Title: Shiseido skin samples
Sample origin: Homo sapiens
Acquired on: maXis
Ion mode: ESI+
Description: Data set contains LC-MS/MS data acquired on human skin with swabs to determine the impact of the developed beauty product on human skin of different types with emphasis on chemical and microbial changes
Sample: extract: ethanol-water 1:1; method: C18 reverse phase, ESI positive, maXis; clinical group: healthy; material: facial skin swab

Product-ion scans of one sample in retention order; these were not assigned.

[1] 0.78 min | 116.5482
(97.9920 0.08) (105.0390 1.00) (114.0422 0.30)

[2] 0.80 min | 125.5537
(89.9619 0.31) (96.0324 0.47) (97.0075 0.30) (97.9631 0.45) (101.9908 0.51) (102.9687 0.23) (105.0406 0.94) (114.0434 1.00) (119.1348 0.05) (119.8477 0.46)

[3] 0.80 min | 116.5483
(98.9816 0.25) (105.0194 0.23) (105.0401 0.79) (105.1124 0.25) (106.0387 0.28) (114.0458 1.00) (115.0063 0.20)

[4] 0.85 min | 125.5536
(87.0304 0.90) (88.9261 0.37) (88.9530 0.59) (99.0160 0.52) (105.0402 1.00) (106.9615 0.51) (106.9925 0.35) (108.9846 0.50) (112.9950 0.41) (113.9624 0.29) (114.0459 0.14) (115.0072 0.40)

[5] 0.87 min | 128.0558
(87.0289 0.06) (96.0324 0.11) (96.9971 0.03) (98.9749 0.03) (105.0383 0.65) (110.0081 0.05) (111.0822 0.04) (114.0440 1.00) (115.0064 0.15) (117.0469 0.10) (126.0527 0.05)

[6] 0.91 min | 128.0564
(78.0238 0.06) (87.0286 0.06) (96.0350 0.19) (97.9878 0.03) (99.0019 0.07) (101.0603 0.02) (105.0396 0.48) (114.0441 1.00) (114.0773 0.06) (114.9107 0.03) (115.0070 0.29) (115.8635 0.02) (116.0103 0.04) (117.0483 0.07) (123.0487 0.13) (126.0520 0.05) (128.0548 0.06)

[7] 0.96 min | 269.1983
(89.0590 0.04) (117.0924 0.49) (123.1267 0.05) (135.0025 0.05) (135.1025 1.00) (137.1501 0.03) (145.0859 0.03) (154.0736 0.05) (163.0958 0.03) (171.0809 0.06) (190.9646 0.05) (194.9123 0.05) (201.0825 0.04) (216.9424 0.06) (223.0415 0.04) (234.9558 0.20) (241.0587 0.07) (245.1181 0.05) (249.9868 0.04) (252.9645 0.07) (258.9855 0.06) (269.1982 0.03)

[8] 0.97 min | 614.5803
(125.0544 0.32) (154.0733 1.00) (189.0466 0.23) (234.8413 0.16) (247.0232 0.28) (247.0983 0.18) (255.1084 0.26) (307.1420 0.24) (308.1576 0.18) (330.8781 0.13) (332.3048 0.23) (382.0341 0.14) (414.8208 0.14) (418.4212 0.20) (459.0026 0.18) (463.5006 0.23) (481.2757 0.17) (490.0606 0.13) (547.5226 0.47) (547.9426 0.19) (548.0317 0.15) (565.9418 0.14)

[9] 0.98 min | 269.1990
(93.0901 0.05) (117.0923 0.55) (117.1366 0.05) (118.0948 0.09) (119.0703 0.06) (119.0950 0.04) (134.8884 0.04) (135.1021 1.00) (136.1048 0.10) (137.1066 0.04) (146.0904 0.04) (155.9191 0.06) (157.0693 0.04) (174.0897 0.04) (232.9276 0.04) (234.9527 0.20) (239.9421 0.05) (243.0382 0.05) (245.0563 0.06) (246.0853 0.05) (252.9639 0.08) (260.0320 0.04)

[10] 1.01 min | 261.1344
(127.0312 0.14) (151.0267 0.13) (154.0773 0.16) (157.0882 0.13) (171.0428 0.14) (191.0670 0.20) (191.1130 0.11) (192.0607 0.14) (195.0229 0.15) (196.9406 0.14) (197.1270 0.12) (207.0530 0.13) (209.0727 0.15) (219.0573 0.65) (224.2203 0.11) (232.9580 0.19) (237.0632 1.00) (238.0705 0.25) (239.0638 0.14) (241.9542 0.12) (243.1337 0.11) (259.1772 0.21)

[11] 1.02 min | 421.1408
(157.0806 0.23) (171.0374 0.12) (173.0466 0.13) (201.0130 0.15) (211.0629 0.14) (226.9732 0.12) (239.0187 0.16) (241.0350 0.48) (259.0524 0.23) (287.0398 1.00) (289.1090 0.18) (300.9542 0.15) (305.0529 0.56) (306.0520 0.13) (306.1604 0.14) (328.0694 0.12) (345.9700 0.12) (348.8853 0.13) (350.9438 0.13) (354.9179 0.16) (358.9125 0.13) (421.1382 0.27)

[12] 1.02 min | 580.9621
(216.9656 0.26) (298.8354 0.25) (314.8530 0.24) (329.9658 0.23) (332.8707 0.31) (357.8705 0.28) (368.8976 0.28) (372.9093 0.23) (374.8187 0.45) (383.2990 0.24) (392.8308 0.54) (410.8455 0.51) (411.8439 0.28) (413.4999 0.23) (425.0872 0.25) (428.8540 0.82) (446.8622 1.00) (447.8750 0.29) (464.8708 0.49) (484.9814 0.44) (543.8898 0.37) (562.9497 0.38)

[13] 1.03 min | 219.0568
(96.9920 0.01) (105.0409 0.03) (112.9938 0.02) (131.0056 0.03) (133.0196 0.03) (146.0211 0.01) (151.0293 0.06) (154.0751 0.68) (167.0202 0.03) (169.0378 0.04) (171.0334 0.02) (173.0473 0.06) (189.0452 0.05) (191.0600 0.25) (200.9458 0.02) (204.0559 0.02) (207.0532 0.17) (209.0703 0.60) (209.1077 0.02) (210.0778 0.04) (217.1034 0.04) (219.0554 1.00)

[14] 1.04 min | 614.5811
(96.0356 0.19) (113.0035 0.16) (154.0758 1.00) (155.0701 0.28) (157.0869 0.42) (173.0469 0.19) (248.9295 0.20) (279.1168 0.31) (297.9032 0.33) (339.0293 0.22) (345.8362 0.17) (433.0338 0.32) (460.9457 0.17) (465.0738 0.17) (481.2766 0.16) (483.3987 0.25) (516.9081 0.22) (517.9600 0.16) (520.9363 0.21) (547.5294 0.66) (548.0436 0.31) (563.9718 0.15)

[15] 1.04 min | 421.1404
(147.0769 0.19) (157.0846 0.93) (182.9967 0.53) (209.0687 0.20) (211.0700 0.68) (241.0349 0.50) (244.8669 0.16) (257.0004 0.18) (259.0421 0.50) (260.0443 0.17) (287.0431 0.82) (292.8212 0.20) (305.0476 1.00) (319.0040 0.17) (324.1822 0.23) (329.0692 0.23) (342.9008 0.21) (359.9561 0.21) (386.1860 0.19) (389.9804 0.29) (399.9308 0.19) (409.9845 0.16)

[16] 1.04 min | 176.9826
(95.0872 0.33) (107.0347 0.37) (133.0176 0.28) (135.0459 0.40) (137.0132 0.37) (140.9669 0.42) (141.9522 0.23) (144.0272 0.84) (156.0768 0.45) (157.9989 0.39) (158.9751 0.26) (159.9652 0.28) (168.9649 0.17) (172.0278 0.05) (176.9795 1.00)

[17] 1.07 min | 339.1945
(129.1561 0.13) (146.0617 0.22) (158.0876 0.10) (170.0629 0.08) (188.0707 1.00) (189.0758 0.37) (205.0987 0.87) (206.9046 0.11) (219.0535 0.12) (230.9260 0.09) (233.9820 0.10) (241.1907 0.08) (271.9201 0.09) (286.8664 0.08) (290.9124 0.07) (291.1867 0.12) (293.0123 0.07) (312.2339 0.12) (314.9293 0.08) (320.8829 0.08) (329.2023 0.09) (337.1046 0.24)

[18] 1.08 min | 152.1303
(78.0221 0.23) (90.0704 0.14) (105.0382 0.25) (114.0458 0.30) (117.0909 0.51) (124.9954 0.22) (125.0557 0.39) (133.1762 0.09) (134.0653 0.32) (134.9828 0.19) (135.1006 1.00) (136.1039 0.49) (152.1322 0.22)

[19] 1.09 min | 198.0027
(84.9621 0.44) (139.1112 0.55) (144.0912 0.57) (156.9668 0.27) (158.9733 0.59) (174.9734 0.78) (175.9789 0.54) (192.9873 1.00)

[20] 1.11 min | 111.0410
(90.5258 0.53) (91.7551 0.08) (99.5312 1.00) (105.0166 0.32) (109.0384 0.39)

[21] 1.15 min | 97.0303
(78.9972 1.00)

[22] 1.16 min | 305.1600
(159.0905 0.10) (159.1125 0.07) (191.0198 0.11) (191.0633 0.08) (221.0932 0.04) (224.8897 0.14) (225.9021 0.11) (250.9123 0.05) (265.0248 0.05) (267.0147 0.13) (285.0699 0.10) (285.2727 0.07) (286.9298 0.07) (288.0262 0.09) (303.0715 0.08) (303.1947 0.08) (303.2298 0.04) (305.1569 1.00)

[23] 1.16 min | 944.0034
(112.0876 0.18) (443.3218 0.61) (517.5944 0.09) (534.7571 0.50) (545.9675 0.50) (550.7000 0.50) (628.9000 0.38) (677.9673 0.35) (708.1844 0.69) (708.8444 0.14) (723.8542 0.38) (767.7942 0.46) (782.6634 0.34) (783.0150 0.51) (789.6752 0.45) (838.7455 1.00) (857.6135 0.27)

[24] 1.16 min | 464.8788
(204.0022 0.19) (299.8950 0.11) (332.8644 0.32) (350.8757 0.14) (354.2789 0.12) (383.1060 0.16) (386.9010 0.27) (388.8361 0.12) (392.8306 0.27) (393.4358 0.17) (406.8953 0.15) (410.8360 0.23) (425.3263 0.16) (425.4189 0.14) (428.8458 0.21) (444.8784 0.18) (446.8625 0.60) (448.8634 0.20) (448.8994 0.18) (463.0137 0.13) (463.2262 0.15) (464.8763 1.00)

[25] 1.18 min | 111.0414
(74.9768 1.00) (79.0192 0.68) (88.0240 0.74)

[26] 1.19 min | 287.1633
(95.0873 0.43) (157.0819 0.25) (173.0474 0.15) (193.8863 0.34) (194.0190 0.22) (204.9042 0.17) (215.0334 0.23) (223.1528 0.33) (224.1681 0.16) (237.1390 0.36) (237.9411 0.15) (241.0378 0.63) (246.9016 0.23) (248.8970 0.24) (259.0423 0.21) (262.9476 0.28) (264.9256 0.33) (269.1497 1.00) (269.2414 0.06) (269.7669 0.18) (270.1772 0.23) (285.0057 0.20)

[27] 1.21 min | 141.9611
(99.0877 0.94) (116.0791 1.00) (120.0243 0.58) (124.9713 0.63) (134.9417 0.67) (134.9857 0.61)

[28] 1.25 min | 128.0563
(92.9507 0.36) (96.0338 0.55) (99.0025 0.35) (105.0390 1.00) (105.1005 0.05) (114.0466 0.84) (115.0063 0.35) (119.0227 0.23) (123.0513 0.56)

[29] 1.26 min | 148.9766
(84.9711 0.65) (87.0286 1.00) (96.0329 0.66) (107.0861 0.50) (112.9532 0.63) (116.0427 1.00) (116.9735 0.44) (123.0484 1.00) (127.0377 0.82) (130.0071 0.88) (130.9924 0.61) (131.0703 0.75) (133.0195 0.66) (134.8805 0.20) (138.9872 0.48) (146.9886 0.91)

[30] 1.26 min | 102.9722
(79.0193 0.13) (84.9609 1.00) (84.9855 0.11) (88.0236 0.16) (94.9891 0.18) (96.9654 0.11) (97.0630 0.03)

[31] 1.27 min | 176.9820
(106.9653 0.15) (125.0044 0.33) (131.9708 0.06) (132.9587 0.07) (133.9807 0.20) (134.9606 0.18) (141.9584 0.38) (142.9834 0.16) (158.0064 0.10) (158.0123 0.12) (158.9640 0.15) (159.9666 0.03) (171.9042 0.20) (174.9873 0.07) (176.9822 1.00)

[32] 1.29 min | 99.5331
(82.0125 0.18) (88.0235 1.00) (97.0293 0.58)

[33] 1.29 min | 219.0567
(112.9891 0.27) (115.0063 0.11) (120.9765 0.08) (149.0161 0.14) (154.0580 0.14) (163.0134 0.15) (166.1643 0.06) (189.0434 0.11) (190.0309 0.10) (191.0575 0.52) (198.0043 0.12) (201.1357 0.10) (209.0707 0.42) (219.0545 1.00)

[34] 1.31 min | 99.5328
(78.9973 0.25) (79.0216 0.30) (80.9908 0.19) (88.0049 0.28) (88.0254 1.00) (97.0306 0.75)

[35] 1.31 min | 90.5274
(79.5196 0.28) (88.0233 1.00)

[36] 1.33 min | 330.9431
(191.0665 0.34) (209.0683 0.32) (219.0576 0.69) (233.0753 0.37) (266.0349 0.25) (268.8757 0.38) (272.8809 0.25) (276.8834 0.31) (276.9074 1.00) (284.1855 0.37) (285.0791 0.39) (294.9171 0.98) (297.8969 0.40) (303.0896 0.34) (309.9413 0.25) (312.9271 0.63) (313.9362 0.77) (314.1790 0.50) (320.3742 0.28) (321.1357 0.36) (323.1551 0.27) (330.9384 0.53)

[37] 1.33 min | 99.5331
(79.2680 0.03) (88.0242 1.00) (88.5300 0.16) (90.5280 0.38) (97.0250 0.04) (99.5308 0.44)

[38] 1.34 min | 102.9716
(79.0182 0.26) (84.9603 0.54) (88.0242 0.33) (97.0298 0.91) (97.9917 0.30) (100.0304 0.04) (102.9704 1.00)

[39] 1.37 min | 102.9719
(79.0216 0.11) (84.9590 1.00) (88.0209 0.16) (97.0304 0.12) (100.0365 0.14) (102.9687 0.12)

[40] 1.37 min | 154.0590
(91.0626 0.06) (105.0403 0.08) (115.9733 0.07) (125.0039 0.10) (134.9875 0.06) (136.0752 0.09) (141.0458 0.08) (145.0174 0.06) (154.0562 1.00)

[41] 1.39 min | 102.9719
(79.0184 0.12) (84.9610 1.00) (85.9198 0.08) (97.0291 0.41) (102.9710 0.39)

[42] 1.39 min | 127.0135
(80.9956 0.57) (89.9532 0.71) (99.0088 0.31) (99.0198 0.52) (105.0186 0.58) (105.0375 0.73) (110.9768 0.44) (114.0241 0.54) (114.0468 0.55) (115.0061 0.40) (118.0092 1.00) (123.0128 0.26)

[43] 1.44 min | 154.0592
(95.0260 0.06) (101.0288 0.10) (105.0381 0.12) (112.0063 0.09) (119.0353 0.10) (125.0110 0.13) (126.9915 0.07) (131.0008 0.11) (132.0419 0.07) (137.0940 0.09) (141.0475 0.18) (143.9927 0.08) (144.0311 0.14) (154.0587 1.00)

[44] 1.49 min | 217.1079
(112.9908 0.09) (125.0597 0.03) (125.9908 0.02) (127.1145 0.01) (149.0082 0.04) (157.0867 0.05) (158.0819 0.03) (180.9515 0.04) (188.9653 0.03) (189.0459 0.04) (191.0567 0.04) (192.9547 0.05) (198.9618 0.05) (200.0282 0.06) (209.0750 0.04) (211.9324 0.04) (212.9568 0.05) (217.1069 1.00)

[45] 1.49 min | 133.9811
(93.0136 0.25) (107.9606 0.26) (133.9799 1.00)

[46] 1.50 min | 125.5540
(89.9614 0.97) (97.0100 0.91) (99.0052 0.86) (102.9752 0.92) (106.9901 0.85) (106.9981 0.79) (107.9741 0.95) (119.0080 1.00)

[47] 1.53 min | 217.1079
(102.0585 0.04) (152.9721 0.03) (156.9587 0.03) (156.9996 0.02) (157.0432 0.02) (157.0849 0.07) (157.9376 0.01) (180.9522 0.04) (188.9679 0.02) (189.0425 0.04) (192.9979 0.03) (195.0197 0.02) (198.9590 0.06) (199.9638 0.02) (200.9962 0.03) (217.1050 1.00)

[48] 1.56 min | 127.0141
(84.9611 0.27) (87.0284 0.49) (96.0339 0.88) (97.9911 0.18) (105.0396 1.00) (114.0441 0.09) (115.0061 0.30) (117.0132 0.44)

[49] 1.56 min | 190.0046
(84.9596 0.26) (102.9703 0.21) (125.9850 0.17) (135.9380 0.23) (137.8992 0.10) (143.9964 0.65) (152.9615 0.17) (162.0079 1.00) (170.9646 0.76)

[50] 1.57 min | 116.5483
(98.9861 0.32) (100.9971 0.30) (105.0373 1.00)

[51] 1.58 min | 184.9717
(106.9604 0.55) (107.0250 0.08) (115.9664 0.44) (124.9717 0.53) (125.9867 1.00) (133.9712 0.53) (138.9626 0.42) (142.9816 0.42) (144.0011 0.35) (148.9802 0.45) (162.0085 0.27) (163.9660 0.42) (164.9859 0.46) (165.9662 0.14) (170.9649 0.68) (172.9693 0.43) (181.9928 0.44)

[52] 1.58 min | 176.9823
(87.0452 0.15) (98.9997 0.24) (106.9939 0.31) (113.0715 0.18) (125.0075 0.30) (133.9803 0.19) (136.0749 0.14) (156.0500 0.19) (158.9730 0.28) (159.0735 0.14) (159.9759 0.21) (167.0426 0.19) (169.0021 0.11) (176.9810 1.00)

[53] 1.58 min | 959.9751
(324.8937 0.18) (610.1156 0.09) (657.9514 0.25) (678.9990 0.11) (706.6260 0.28) (713.1542 0.36) (784.6746 0.33) (840.6134 0.17) (868.1463 0.24) (880.5340 0.31) (880.6088 0.32) (899.6062 0.41) (902.6216 0.36) (904.6337 0.23) (907.3391 0.15) (926.6019 0.41) (958.0041 0.27) (958.0672 0.39) (959.9763 1.00)

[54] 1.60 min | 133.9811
(97.9927 0.40) (133.9798 1.00)

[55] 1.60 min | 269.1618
(89.0643 0.27) (101.0599 0.21) (109.1115 0.25) (157.0441 0.29) (189.1129 0.25) (198.9356 0.25) (207.1249 0.20) (214.9199 0.21) (216.9376 0.37) (225.1326 0.22) (227.0159 0.54) (232.9340 0.26) (233.9678 0.25) (234.9558 1.00) (235.0555 0.30) (240.9723 0.20) (245.1057 0.24) (246.0578 0.21) (250.9390 0.71) (251.1448 0.20) (251.9438 0.39) (252.9628 0.77)

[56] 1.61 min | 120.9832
(84.9609 1.00) (88.0259 0.15) (88.0703 0.07) (97.0283 0.06) (102.8781 0.04) (102.9708 0.58) (102.9926 0.06) (108.8445 0.04) (120.9826 0.52)

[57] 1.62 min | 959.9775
(351.1909 0.02) (671.1157 0.11) (694.7043 0.14) (734.6675 0.18) (741.7521 0.08) (752.6758 0.16) (774.6385 0.06) (818.3724 0.15) (821.1100 0.13) (852.6450 0.13) (860.5737 0.12) (866.6630 0.10) (870.2265 0.17) (874.9707 0.12) (940.1697 0.07) (957.8755 0.09) (958.0354 0.12) (959.9669 1.00)

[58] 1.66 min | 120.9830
(84.9608 1.00) (97.0051 0.07) (102.0204 0.03) (102.9698 0.57) (120.9851 0.11)

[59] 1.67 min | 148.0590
(84.9601 0.54) (89.0286 0.39) (102.9694 0.47) (105.0353 0.13) (130.0101 0.53) (138.9907 0.36) (139.0511 1.00) (142.9840 0.37) (148.0559 0.46)

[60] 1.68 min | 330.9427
(106.0506 0.22) (197.1048 0.16) (214.9929 0.16) (221.9246 0.25) (227.1772 0.18) (234.9515 0.18) (237.2267 0.19) (252.1163 0.22) (258.8981 0.24) (260.8925 0.16) (276.9057 0.48) (294.9241 0.43) (306.9023 0.17) (308.9113 0.19) (311.8891 0.23) (312.1266 0.17) (312.9281 1.00) (313.9272 0.29) (314.9004 0.21) (315.9425 0.21) (329.1842 0.19) (330.9441 0.23)

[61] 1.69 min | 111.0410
(74.9756 0.21) (79.0191 0.29) (87.0059 0.33) (88.0228 1.00) (91.0271 0.22) (97.0290 0.52) (99.0162 0.24) (99.0412 0.28)

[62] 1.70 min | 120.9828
(84.9042 0.06) (84.9606 1.00) (84.9862 0.13) (86.0628 0.05) (88.0259 0.05) (102.9704 0.61) (105.0057 0.03) (120.9818 0.61)

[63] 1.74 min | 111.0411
(89.9997 0.18) (91.0229 0.83) (98.0280 0.87) (99.0138 0.79) (100.0319 1.00)
